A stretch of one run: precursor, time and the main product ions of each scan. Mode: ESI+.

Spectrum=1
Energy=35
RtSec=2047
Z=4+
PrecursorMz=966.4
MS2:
1216.0 / 100,
920.3 / 69,
1216.7 / 62,
1255.7 / 61,
941.9 / 45,
919.6 / 40,
1254.8 / 39,
1206.4 / 35,
941.2 / 33,
1154.1 / 33,
951.3 / 32,
1201.3 / 29,
1217.4 / 27,
1207.3 / 23,
1250.1 / 23,
912.8 / 19,
921.0 / 17,
1249.0 / 17,
1202.3 / 16,
895.2 / 16,
937.7 / 15,
1193.5 / 14,
904.9 / 14,
1196.6 / 13,
1183.9 / 13,
1239.9 / 12,
1178.0 / 12,
1245.8 / 12

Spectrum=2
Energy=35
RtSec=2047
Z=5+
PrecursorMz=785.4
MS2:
956.3 / 100,
943.7 / 10,
952.4 / 6,
944.4 / 6,
765.0 / 5,
951.4 / 4,
919.1 / 4,
945.0 / 4,
938.3 / 3,
948.1 / 3,
949.1 / 2,
905.2 / 2,
955.2 / 2,
759.3 / 2,
953.1 / 1,
912.7 / 1,
931.7 / 1,
939.1 / 1,
770.4 / 1,
940.0 / 1,
909.5 / 1,
765.9 / 1,
895.2 / 1,
905.8 / 1,
937.1 / 1,
764.3 / 1

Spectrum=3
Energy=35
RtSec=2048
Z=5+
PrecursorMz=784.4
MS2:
955.8 / 100,
956.6 / 86,
944.0 / 36,
765.2 / 18,
951.6 / 9,
919.0 / 7,
953.1 / 6,
949.4 / 5,
939.0 / 5,
937.9 / 4,
905.7 / 4,
948.5 / 4,
945.2 / 4,
912.8 / 2,
919.8 / 2,
952.4 / 2,
909.3 / 2,
759.3 / 2,
742.1 / 2,
934.3 / 2,
961.9 / 2,
941.5 / 2,
904.9 / 2,
931.0 / 2,
914.4 / 2,
959.6 / 1,
915.8 / 1,
950.2 / 1

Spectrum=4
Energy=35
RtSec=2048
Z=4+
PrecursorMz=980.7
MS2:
934.0 / 100,
1216.0 / 94,
1273.9 / 88,
1216.6 / 71,
1274.8 / 63,
956.0 / 62,
1207.2 / 57,
1217.4 / 33,
951.9 / 32,
1225.2 / 31,
1212.3 / 30,
957.0 / 30,
1154.0 / 30,
1268.1 / 29,
1201.5 / 28,
949.1 / 26,
1268.9 / 24,
935.0 / 23,
944.5 / 23,
927.3 / 23,
929.5 / 20,
1154.9 / 19,
958.0 / 18,
937.2 / 18,
1210.9 / 16,
1174.4 / 15,
961.4 / 15,
1160.9 / 15

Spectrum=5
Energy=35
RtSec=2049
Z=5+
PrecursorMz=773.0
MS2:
941.9 / 100,
929.6 / 12,
930.5 / 11,
753.9 / 7,
941.2 / 7,
905.1 / 5,
938.2 / 5,
934.9 / 4,
937.4 / 3,
924.5 / 3,
943.2 / 3,
938.9 / 2,
934.2 / 2,
923.5 / 2,
753.2 / 2,
912.5 / 1,
920.3 / 1,
935.6 / 1,
927.1 / 1,
905.9 / 1,
916.9 / 1,
748.1 / 1

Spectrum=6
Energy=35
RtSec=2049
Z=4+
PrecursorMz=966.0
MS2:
919.9 / 100,
1215.9 / 73,
1255.5 / 58,
1216.8 / 51,
1254.8 / 42,
950.9 / 41,
1153.9 / 33,
941.1 / 31,
941.9 / 30,
1207.2 / 23,
1249.4 / 22,
913.0 / 21,
1206.5 / 21,
920.6 / 20,
934.0 / 18,
934.9 / 18,
1161.1 / 18,
904.6 / 17,
1256.3 / 17,
1183.5 / 16,
1192.9 / 14,
1239.6 / 12,
905.7 / 12,
1246.4 / 12,
1201.1 / 12,
944.0 / 12,
1245.2 / 11,
948.2 / 11

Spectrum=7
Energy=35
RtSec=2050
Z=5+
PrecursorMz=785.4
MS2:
956.3 / 100,
955.5 / 18,
943.9 / 17,
944.6 / 11,
952.5 / 6,
764.9 / 6,
938.2 / 5,
919.3 / 4,
951.7 / 3,
909.9 / 3,
949.0 / 2,
742.2 / 2,
905.2 / 2,
765.6 / 2,
759.5 / 1,
937.4 / 1,
930.7 / 1,
931.4 / 1,
950.0 / 1,
770.2 / 1,
939.1 / 1

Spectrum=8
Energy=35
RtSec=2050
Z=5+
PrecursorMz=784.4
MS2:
956.1 / 100,
944.4 / 14,
943.6 / 8,
765.3 / 7,
952.4 / 7,
948.9 / 5,
951.5 / 4,
955.4 / 4,
918.9 / 4,
938.4 / 3,
937.7 / 3,
919.7 / 2,
741.8 / 2,
912.4 / 2,
770.1 / 2,
905.3 / 2,
957.5 / 1,
953.5 / 1,
931.2 / 1,
759.6 / 1,
895.0 / 1,
947.9 / 1,
939.3 / 1,
934.2 / 1,
738.3 / 1

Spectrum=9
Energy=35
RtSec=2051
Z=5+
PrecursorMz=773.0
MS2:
941.9 / 100,
930.2 / 17,
929.4 / 7,
753.5 / 6,
934.7 / 4,
938.3 / 4,
924.0 / 3,
937.4 / 3,
904.9 / 3,
905.5 / 2,
754.2 / 2,
916.9 / 2,
894.9 / 2,
922.7 / 1,
927.5 / 1,
941.0 / 1,
939.1 / 1,
935.6 / 1,
887.5 / 1

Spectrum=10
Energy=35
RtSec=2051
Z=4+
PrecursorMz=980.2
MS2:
1216.1 / 100,
1274.1 / 66,
934.4 / 62,
955.9 / 54,
1216.9 / 53,
1207.1 / 47,
1274.9 / 29,
1268.8 / 27,
956.7 / 23,
1212.2 / 22,
949.2 / 21,
933.7 / 20,
929.7 / 19,
927.2 / 19,
952.1 / 18,
1201.0 / 18,
1154.3 / 17,
1258.5 / 15,
1202.0 / 13,
1171.0 / 13,
1196.7 / 13,
1183.5 / 13,
1267.6 / 12,
930.8 / 12,
1210.1 / 11,
1241.4 / 11,
944.5 / 11,
1211.2 / 10

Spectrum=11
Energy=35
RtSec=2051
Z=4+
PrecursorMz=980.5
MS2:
1216.1 / 100,
934.6 / 50,
956.1 / 47,
1258.7 / 34,
1217.2 / 34,
1274.4 / 32,
1273.8 / 31,
1210.5 / 24,
930.3 / 24,
909.4 / 23,
1195.8 / 23,
1154.8 / 19,
1169.3 / 17,
1268.3 / 17,
951.8 / 17,
919.5 / 15,
1153.9 / 14,
1259.8 / 14,
961.8 / 14,
1183.7 / 14,
932.0 / 13,
904.5 / 12,
1264.3 / 12,
949.1 / 11,
1201.2 / 11,
1133.3 / 11,
1149.4 / 11,
957.5 / 10

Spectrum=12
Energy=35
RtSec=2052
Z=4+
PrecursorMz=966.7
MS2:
1216.6 / 100,
1255.1 / 74,
920.3 / 71,
1215.7 / 47,
919.6 / 41,
941.5 / 31,
942.2 / 27,
1206.5 / 26,
1201.8 / 25,
1154.2 / 24,
912.8 / 23,
1239.8 / 23,
950.8 / 23,
1201.0 / 22,
934.5 / 22,
1210.4 / 17,
1246.2 / 16,
1168.9 / 16,
1256.2 / 16,
905.4 / 16,
951.7 / 15,
1145.1 / 14,
1183.6 / 14,
1222.1 / 14,
1249.6 / 13,
1208.3 / 13,
904.4 / 13,
936.8 / 13

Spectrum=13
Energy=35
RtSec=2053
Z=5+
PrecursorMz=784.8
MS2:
956.0 / 100,
956.8 / 26,
943.7 / 17,
944.4 / 12,
952.7 / 9,
951.5 / 6,
764.6 / 5,
948.8 / 5,
765.4 / 5,
919.0 / 5,
949.8 / 4,
905.4 / 4,
938.3 / 4,
912.2 / 3,
937.4 / 3,
919.8 / 3,
945.3 / 2,
931.3 / 2,
906.2 / 2,
934.7 / 2,
932.6 / 2,
742.3 / 2,
952.1 / 2,
924.2 / 1,
907.8 / 1,
942.3 / 1,
761.3 / 1,
939.0 / 1

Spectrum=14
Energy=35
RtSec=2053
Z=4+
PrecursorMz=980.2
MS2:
1216.6 / 100,
934.0 / 82,
1273.9 / 62,
1274.8 / 53,
955.7 / 45,
1206.6 / 41,
1211.8 / 39,
1153.9 / 38,
1217.5 / 28,
1215.8 / 28,
943.9 / 28,
956.5 / 27,
1201.1 / 25,
951.2 / 22,
1265.0 / 22,
929.9 / 21,
1183.9 / 20,
1182.9 / 19,
1207.3 / 19,
1268.3 / 19,
1202.2 / 18,
1155.0 / 17,
961.8 / 15,
934.9 / 14,
1197.9 / 12,
1268.9 / 12,
1258.8 / 12,
1259.6 / 12

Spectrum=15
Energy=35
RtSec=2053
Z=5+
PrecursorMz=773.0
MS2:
941.7 / 100,
942.5 / 32,
929.6 / 28,
753.7 / 8,
930.5 / 7,
904.8 / 6,
937.3 / 6,
938.2 / 5,
934.6 / 5,
925.3 / 5,
938.9 / 4,
924.1 / 4,
754.6 / 3,
923.3 / 3,
747.8 / 3,
917.4 / 2,
935.5 / 2,
909.1 / 2,
941.1 / 2,
881.5 / 2,
895.6 / 1,
752.6 / 1,
927.6 / 1,
918.6 / 1,
756.2 / 1,
758.9 / 1,
943.4 / 1,
934.0 / 1

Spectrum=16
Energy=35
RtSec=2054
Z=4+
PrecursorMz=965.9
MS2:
920.0 / 100,
1216.7 / 77,
1215.8 / 60,
1207.0 / 41,
1255.9 / 41,
1255.0 / 41,
942.1 / 39,
1154.6 / 31,
951.0 / 25,
941.3 / 24,
1201.4 / 22,
1192.9 / 19,
934.8 / 17,
912.8 / 17,
905.3 / 17,
938.3 / 15,
1183.5 / 13,
1173.9 / 13,
915.7 / 13,
1206.1 / 12,
1200.6 / 12,
1145.1 / 12,
894.9 / 11,
930.9 / 11,
1218.0 / 11,
1231.0 / 11,
1250.1 / 11,
951.9 / 10

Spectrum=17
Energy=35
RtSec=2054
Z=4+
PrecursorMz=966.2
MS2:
1216.6 / 100,
941.5 / 88,
1215.8 / 81,
1255.1 / 57,
919.6 / 56,
920.4 / 46,
1206.4 / 42,
942.4 / 38,
950.9 / 38,
1154.1 / 35,
1256.1 / 32,
938.0 / 27,
934.6 / 25,
1144.4 / 25,
1183.1 / 24,
1210.7 / 23,
1207.4 / 23,
1192.9 / 20,
1250.8 / 17,
913.2 / 17,
1201.8 / 17,
944.3 / 16,
951.9 / 16,
1184.1 / 16,
1187.7 / 15,
909.7 / 15,
1145.4 / 15,
1155.5 / 15

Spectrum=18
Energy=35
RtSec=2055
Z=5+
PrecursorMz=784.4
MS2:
956.2 / 100,
944.5 / 10,
943.8 / 9,
765.0 / 8,
951.7 / 7,
955.5 / 6,
948.6 / 3,
938.3 / 3,
952.6 / 3,
919.8 / 2,
945.1 / 2,
931.2 / 2,
906.1 / 2,
941.2 / 2,
909.3 / 2,
919.1 / 1,
901.7 / 1,
924.0 / 1,
939.4 / 1,
905.2 / 1,
742.2 / 1,
927.9 / 1,
920.5 / 1,
756.3 / 1,
759.4 / 1,
912.8 / 1

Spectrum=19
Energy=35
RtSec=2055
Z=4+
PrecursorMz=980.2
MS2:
1216.3 / 100,
934.1 / 76,
1274.2 / 61,
1217.2 / 52,
1207.3 / 51,
955.8 / 38,
934.9 / 34,
1268.3 / 34,
1215.5 / 31,
956.6 / 31,
927.1 / 30,
1154.6 / 27,
1275.2 / 24,
1210.4 / 21,
1183.0 / 20,
1211.4 / 20,
925.3 / 20,
952.9 / 19,
951.5 / 19,
1258.1 / 18,
1206.2 / 18,
929.9 / 17,
957.8 / 16,
1184.0 / 16,
1196.0 / 15,
1225.2 / 14,
1187.4 / 14,
930.6 / 13

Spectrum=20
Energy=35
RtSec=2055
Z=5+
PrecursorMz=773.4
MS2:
942.0 / 100,
929.7 / 16,
941.2 / 13,
930.5 / 10,
753.9 / 9,
938.3 / 6,
904.9 / 4,
905.7 / 4,
937.5 / 3,
923.7 / 3,
935.1 / 3,
934.4 / 3,
939.0 / 2,
755.2 / 2,
925.3 / 2,
924.5 / 2,
748.0 / 2,
730.7 / 2,
917.7 / 1,
753.2 / 1,
927.4 / 1,
895.0 / 1,
916.9 / 1,
926.5 / 1,
759.1 / 1

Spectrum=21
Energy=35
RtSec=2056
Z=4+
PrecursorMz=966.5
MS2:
1216.4 / 100,
941.7 / 60,
1255.0 / 59,
920.0 / 57,
1256.0 / 31,
951.0 / 24,
1207.7 / 24,
1215.7 / 24,
1154.4 / 23,
1249.4 / 21,
937.0 / 21,
913.2 / 21,
934.6 / 20,
1207.0 / 20,
1201.3 / 20,
1192.9 / 19,
943.8 / 18,
942.6 / 16,
1245.6 / 14,
905.1 / 14,
1222.3 / 13,
912.3 / 12,
895.0 / 12,
1250.7 / 12,
1186.6 / 12,
1206.4 / 11,
951.8 / 11,
1182.6 / 11

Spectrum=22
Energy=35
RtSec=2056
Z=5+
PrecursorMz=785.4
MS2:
956.2 / 100,
944.2 / 20,
765.0 / 10,
952.7 / 7,
955.4 / 6,
949.3 / 3,
951.5 / 3,
938.6 / 2,
919.1 / 2,
943.4 / 2,
905.5 / 2,
931.4 / 2,
948.3 / 2,
759.9 / 2,
920.1 / 1,
910.2 / 1,
915.3 / 1,
953.7 / 1,
940.9 / 1,
912.1 / 1,
770.4 / 1

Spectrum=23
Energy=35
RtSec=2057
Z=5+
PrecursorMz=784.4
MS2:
956.3 / 100,
955.7 / 39,
944.0 / 23,
952.4 / 8,
949.1 / 8,
764.9 / 6,
945.0 / 6,
919.1 / 4,
912.4 / 4,
905.1 / 3,
953.1 / 3,
938.7 / 3,
761.7 / 3,
937.9 / 3,
909.4 / 3,
742.0 / 2,
906.0 / 2,
920.2 / 2,
931.5 / 2,
937.0 / 2,
951.1 / 2,
901.2 / 2,
927.4 / 2,
877.1 / 1,
908.5 / 1,
765.7 / 1,
759.4 / 1,
932.5 / 1

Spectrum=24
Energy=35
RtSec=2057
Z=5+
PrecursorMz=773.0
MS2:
941.9 / 100,
941.3 / 15,
930.1 / 13,
929.4 / 10,
753.9 / 6,
924.0 / 6,
938.2 / 5,
905.6 / 4,
943.1 / 4,
934.6 / 3,
939.0 / 3,
916.9 / 3,
935.3 / 3,
753.1 / 3,
937.1 / 3,
930.8 / 2,
904.7 / 2,
1183.3 / 2,
933.7 / 2,
755.2 / 2,
748.3 / 1,
901.5 / 1,
730.8 / 1,
912.6 / 1,
927.6 / 1,
924.9 / 1,
926.8 / 1,
877.8 / 1

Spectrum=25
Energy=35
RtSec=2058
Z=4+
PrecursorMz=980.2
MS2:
1216.6 / 100,
1215.8 / 89,
934.5 / 80,
1274.1 / 64,
956.0 / 55,
1206.6 / 48,
951.4 / 35,
1268.3 / 34,
1154.1 / 33,
927.2 / 32,
1274.8 / 31,
933.6 / 30,
957.2 / 28,
949.3 / 26,
929.8 / 24,
1207.6 / 23,
1269.2 / 22,
1258.7 / 21,
962.3 / 20,
944.1 / 18,
1263.4 / 18,
1139.2 / 17,
1210.2 / 17,
1212.2 / 17,
1144.7 / 16,
1225.4 / 16,
947.8 / 15,
1184.2 / 15

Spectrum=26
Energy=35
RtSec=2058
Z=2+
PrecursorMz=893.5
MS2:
423.4 / 100,
581.4 / 71,
725.2 / 71,
761.1 / 60,
599.3 / 51,
752.4 / 45,
743.2 / 43,
827.3 / 37,
585.2 / 36,
567.0 / 32,
617.1 / 26,
405.4 / 21,
664.4 / 20,
742.6 / 19,
818.2 / 15,
673.1 / 14,
441.4 / 14,
584.5 / 13,
726.2 / 9,
878.3 / 6,
549.2 / 6,
739.1 / 6,
365.6 / 5,
744.0 / 5,
665.4 / 5,
1025.1 / 4,
809.5 / 4,
694.2 / 4

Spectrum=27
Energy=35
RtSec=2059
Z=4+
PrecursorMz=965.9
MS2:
1216.0 / 100,
920.1 / 81,
1255.0 / 71,
1216.9 / 69,
941.4 / 53,
950.9 / 52,
1256.0 / 50,
1207.1 / 42,
937.2 / 33,
1154.6 / 29,
919.5 / 24,
1153.8 / 24,
905.5 / 20,
1161.4 / 19,
942.2 / 18,
912.7 / 17,
943.9 / 16,
1193.1 / 16,
1246.5 / 15,
930.1 / 14,
951.9 / 13,
1201.2 / 13,
1132.6 / 13,
1172.7 / 13,
1235.5 / 13,
926.3 / 12,
895.4 / 12,
935.2 / 11

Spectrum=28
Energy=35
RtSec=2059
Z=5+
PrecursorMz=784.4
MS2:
956.2 / 100,
944.0 / 20,
952.6 / 8,
765.2 / 7,
919.4 / 6,
948.6 / 5,
951.5 / 3,
909.9 / 2,
949.5 / 2,
945.0 / 2,
742.4 / 2,
937.9 / 2,
764.5 / 2,
765.9 / 2,
931.2 / 2,
955.3 / 2,
938.7 / 2,
918.5 / 2,
905.2 / 1,
934.0 / 1,
913.0 / 1,
755.3 / 1,
770.2 / 1,
927.4 / 1,
916.7 / 1

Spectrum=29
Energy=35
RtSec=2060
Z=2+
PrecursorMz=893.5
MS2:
743.0 / 100,
423.3 / 85,
725.1 / 78,
761.1 / 72,
581.5 / 65,
752.3 / 62,
599.1 / 49,
827.3 / 47,
585.0 / 33,
567.1 / 31,
617.1 / 31,
405.3 / 28,
664.2 / 26,
760.5 / 19,
673.3 / 18,
441.2 / 17,
818.3 / 17,
726.3 / 10,
761.8 / 10,
549.5 / 9,
739.0 / 8,
730.5 / 7,
982.2 / 7,
632.4 / 6,
743.9 / 6,
442.4 / 5,
424.2 / 5,
610.4 / 5

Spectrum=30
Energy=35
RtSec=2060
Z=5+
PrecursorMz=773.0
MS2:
942.0 / 100,
929.7 / 18,
941.2 / 11,
753.7 / 11,
930.6 / 11,
938.3 / 6,
934.5 / 4,
937.3 / 3,
904.9 / 3,
905.6 / 3,
935.3 / 3,
924.1 / 3,
927.1 / 2,
925.3 / 2,
748.0 / 2,
755.3 / 2,
730.9 / 1,
916.5 / 1,
887.3 / 1,
898.7 / 1,
912.6 / 1,
936.6 / 1,
939.1 / 1,
917.3 / 1,
919.9 / 1,
749.4 / 1,
760.6 / 1,
918.1 / 1

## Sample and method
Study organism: Glycine max
Instrument: LTQ-FT (Thermo Fisher Scientific)
Sample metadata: organism: Glycine max; cultivar: Kamogawashichiri; tissue: green seed
Title: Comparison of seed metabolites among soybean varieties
